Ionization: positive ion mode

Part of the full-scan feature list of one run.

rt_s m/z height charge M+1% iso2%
157 448.188 3.5e4 3 65 -
157 671.779 1.6e4 2 63 -
157 316.212 2.5e5 1 13 1
157 516.288 1.7e4 2 57 -
157 605.330 2.2e4 2 61 -
157 403.893 1.5e4 3 60 -
158 442.591 2.5e4 3 74 -
159 246.170 3.0e4 1 12 -
160 388.253 1.5e4 1 15 -
160 393.209 1.5e4 1 16 -
160 519.765 1.4e4 2 54 -
161 543.616 1.2e5 3 80 -
161 814.918 2.3e4 2 83 -
161 417.452 2.0e4 2 45 -
161 272.186 1.8e4 1 15 -
161 556.265 1.8e4 3 84 -
161 417.702 1.7e4 2 25 -
162 617.361 4.1e4 1 25 5
162 541.286 3.8e4 2 52 -
162 246.170 2.5e4 - - -
164 491.932 1.8e4 3 80 -
165 278.119 2.8e4 - - -
165 432.279 1.8e4 1 18 -
165 437.237 1.5e4 1 16 -
166 599.389 2.3e4 1 35 6
166 525.866 1.6e4 - - -
166 343.130 1.6e4 1 15 -
167 397.227 5.7e4 2 40 -
167 442.928 2.3e4 - - -
167 248.223 1.4e4 - - -
168 443.265 2.0e4 3 56 -
168 462.255 1.9e4 1 20 -
173 393.203 9.7e4 2 39 -
173 393.454 8.1e4 - - -
173 523.932 6.1e4 3 87 -
173 520.803 1.7e5 2 51 -
173 562.627 1.6e4 3 87 -
176 572.813 1.9e4 2 55 -
176 564.319 7.5e4 2 52 -
177 599.840 6.6e4 2 62 -
178 571.326 1.6e4 2 61 -
178 606.846 1.8e4 2 59 -
179 459.232 4.6e4 2 55 -
179 459.479 4.6e4 - - -
179 611.968 2.2e4 3 112 -
180 265.223 1.4e4 - - -
181 84.961 7.6e5 - - -
181 186.925 1.7e5 - - -
181 215.923 3.4e4 - - -
181 198.942 1.5e4 - - -
181 167.013 1.7e4 - - -
182 553.950 1.5e4 3 90 -
187 243.206 2.6e4 1 14 -
188 470.761 5.4e4 2 50 -
189 273.169 1.8e4 1 14 -
190 239.088 2.4e4 1 10 -
190 260.185 1.8e4 1 12 -
190 182.191 3.6e4 1 11 -
191 241.105 1.9e4 - - -
193 430.242 1.7e4 1 22 -
193 255.945 2.1e4 - - -
196 622.348 7.1e4 2 59 -
196 633.339 2.4e4 2 61 -
196 339.046 1.8e4 1 19 9
196 427.886 1.7e4 3 67 -
196 641.322 2.3e4 2 61 -
198 299.110 2.1e4 1 13 -
200 185.114 1.7e4 - - -
200 779.522 1.5e4 - - -
200 769.244 3.4e4 - - -
200 846.065 2.3e4 - - -
200 846.169 1.9e4 - - -
200 769.432 2.2e4 - - -
200 779.614 1.5e4 - - -
201 705.310 2.2e4 - - -
201 240.150 1.5e4 1 16 -
201 536.281 2.2e4 2 56 -
201 939.955 1.5e4 - - -
208 125.987 1.6e5 - - -
211 84.961 7.3e5 - - -
211 298.046 4.3e4 - - -
211 215.923 3.6e4 - - -
211 316.056 1.8e4 - - -
213 171.150 1.5e4 1 9 -
213 218.212 6.7e4 1 11 -
217 149.060 1.5e4 1 11 -
217 233.077 1.3e5 1 10 -
218 646.574 1.6e4 2 48 -
224 595.348 3.3e4 1 31 6
225 196.171 8.7e4 - - -
235 758.568 1.5e4 1 41 -
236 760.584 2.9e4 - - -
237 782.566 1.5e4 - - -
241 84.961 7.6e5 - - -
241 298.046 3.6e4 - - -
253 471.183 3.1e4 1 17 -
256 246.244 1.2e5 - - -
256 435.167 8.8e4 1 17 48
256 187.126 3.6e4 1 10 5
256 479.141 1.9e4 1 18 103
264 261.110 1.4e5 1 11 -
267 255.942 1.4e4 - - -
271 84.961 7.2e5 - - -
272 255.945 1.6e4 - - -
279 158.154 7.3e4 1 9 -
281 255.945 1.5e4 - - -
283 225.195 2.4e4 - - -
284 292.153 4.6e4 1 13 -
291 309.131 1.6e4 1 13 -
294 130.967 2.0e4 - - -
294 274.276 4.2e5 1 13 1
294 299.183 3.0e4 1 13 -
294 255.945 1.6e4 - - -
296 230.246 2.0e4 1 18 -
296 255.942 1.6e4 - - -
298 290.268 3.9e4 1 16 -
298 616.177 8.6e5 1 31 5
298 616.431 3.5e4 1 7 -
298 614.180 2.7e4 1 33 -
301 84.961 6.9e5 - - -
301 186.925 1.6e5 - - -
301 215.923 2.9e4 - - -
301 125.987 1.8e5 - - -
301 255.945 1.8e4 - - -
302 142.976 2.6e4 - - -
306 288.291 2.1e4 1 16 -
306 215.158 1.7e4 - - -
307 242.285 1.8e5 - - -
313 230.246 2.0e4 - - -
317 255.945 1.9e4 - - -
320 387.320 6.9e4 1 20 3
325 437.193 1.7e4 1 21 5
326 346.197 4.2e4 1 16 -
327 346.200 4.1e4 1 17 -
327 429.368 3.4e4 1 24 -
327 459.245 5.0e5 1 19 2
327 475.221 1.1e5 1 18 7
327 459.465 2.3e4 - - -
329 413.337 1.1e5 1 20 3
330 302.305 3.9e4 1 16 -
331 84.961 6.5e5 - - -
331 186.926 1.5e5 - - -
331 215.923 2.8e4 - - -
331 88.954 1.6e4 - - -
331 167.012 1.9e4 - - -
331 81.521 1.9e4 - - -
337 354.284 9.0e4 1 14 2
337 359.239 6.4e4 1 15 3
337 337.105 1.2e5 1 15 2
337 468.309 4.8e4 1 18 3
338 263.201 1.7e4 1 18 -
343 255.945 1.5e4 - - -
344 282.277 7.2e4 1 17 -
344 289.139 3.5e4 1 15 -
346 255.942 1.5e4 - - -
348 494.322 1.2e5 1 20 3
348 266.641 1.8e4 - - -
349 372.310 3.0e4 1 20 -
349 266.638 1.5e4 - - -
350 255.193 2.1e4 1 12 -
350 255.942 1.5e4 - - -
351 299.220 9.4e4 1 12 2
351 343.245 2.8e4 1 17 4
351 321.265 1.6e4 - - -
352 321.261 1.6e4 - - -
352 511.156 1.4e4 1 21 6
354 415.353 1.8e4 1 22 -
354 520.341 7.5e4 1 23 4
354 279.647 1.5e4 2 31 -
357 255.945 1.5e4 - - -
357 482.324 5.7e4 1 19 3
359 568.340 4.1e4 1 27 -
360 502.292 2.3e4 1 23 -
360 478.293 2.0e4 - - -
361 84.961 6.6e5 - - -
361 215.923 3.0e4 - - -
361 298.046 2.9e4 - - -
361 104.106 9.2e4 1 4 -
361 457.398 1.4e4 1 28 -
361 520.341 1.0e6 1 22 3
361 279.650 1.5e5 2 25 -
361 542.323 1.2e5 1 23 -
361 544.337 9.6e4 1 21 3
361 520.570 4.9e4 1 6 -
361 604.292 4.1e4 1 24 6
361 459.355 2.8e4 1 24 -
361 321.623 1.7e4 2 36 -
361 291.646 1.5e4 2 34 -
368 508.338 1.4e4 1 25 4
368 424.342 4.6e4 1 22 3
370 279.229 1.8e4 1 20 -
370 496.339 6.5e5 1 18 2
370 518.322 8.6e4 1 20 -
370 267.648 7.3e4 2 23 -
370 104.106 5.5e4 1 5 -
370 580.292 3.0e4 1 28 6
370 496.567 2.9e4 - - -
370 309.624 1.5e4 2 27 -
374 303.231 1.9e4 1 18 -
376 269.210 8.9e4 1 13 1
